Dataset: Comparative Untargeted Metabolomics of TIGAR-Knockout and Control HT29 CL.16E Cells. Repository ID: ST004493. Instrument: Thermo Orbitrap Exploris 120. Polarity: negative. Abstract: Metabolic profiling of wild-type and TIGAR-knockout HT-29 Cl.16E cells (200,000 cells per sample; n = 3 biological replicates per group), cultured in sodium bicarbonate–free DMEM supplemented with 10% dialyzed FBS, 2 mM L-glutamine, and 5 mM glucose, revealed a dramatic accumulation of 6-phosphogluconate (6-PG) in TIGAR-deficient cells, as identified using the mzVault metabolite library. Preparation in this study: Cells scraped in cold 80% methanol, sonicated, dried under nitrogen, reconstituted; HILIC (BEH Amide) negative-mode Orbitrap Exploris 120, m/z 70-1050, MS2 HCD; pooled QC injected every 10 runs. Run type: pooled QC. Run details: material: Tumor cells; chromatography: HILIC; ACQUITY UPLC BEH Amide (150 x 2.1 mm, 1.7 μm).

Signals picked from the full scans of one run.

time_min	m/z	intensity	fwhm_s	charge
7.38	174.955	1.0e5	12	-
7.38	292.892	9.7e4	10	-
7.39	210.914	9.6e4	25	-
7.41	182.954	9.7e4	42	-
7.42	163.961	2.0e5	217	-
7.42	192.903	9.5e4	25	-
7.43	182.956	9.4e4	18	-
7.44	160.038	9.2e4	1	-
7.45	317.823	3.8e5	3	-
7.45	238.865	7.0e4	3	-
7.47	160.038	1.1e5	2	-
7.47	312.830	1.3e5	4	-
7.47	263.097	9.8e4	5	1
7.48	301.849	3.4e5	5	-
7.48	357.815	9.3e4	4	-
7.48	303.847	7.9e4	5	-
7.48	233.087	6.9e4	4	-
7.48	221.891	2.0e5	6	-
7.49	256.864	2.2e5	4	-
7.49	278.911	8.9e4	4	-
7.49	304.849	8.8e4	5	-
7.50	398.791	4.9e5	4	-
7.50	341.841	2.6e5	5	-
7.51	285.875	6.6e5	6	-
7.51	296.856	1.9e5	4	-
7.51	196.965	1.1e5	7	-
7.51	288.875	1.7e5	6	-
7.51	174.918	1.2e5	6	-
7.51	287.873	8.5e4	6	-
7.52	240.890	2.1e5	7	-
7.52	336.849	9.5e4	5	-
7.53	300.872	1.3e5	6	-
7.53	224.027	7.6e4	55	-
7.54	327.866	7.3e4	4	-
7.55	328.849	6.3e5	6	-
7.55	180.932	2.0e5	8	-
7.55	206.917	1.6e5	8	-
7.55	206.929	1.4e5	8	-
7.55	394.838	1.4e5	7	-
7.55	379.833	1.3e5	5	-
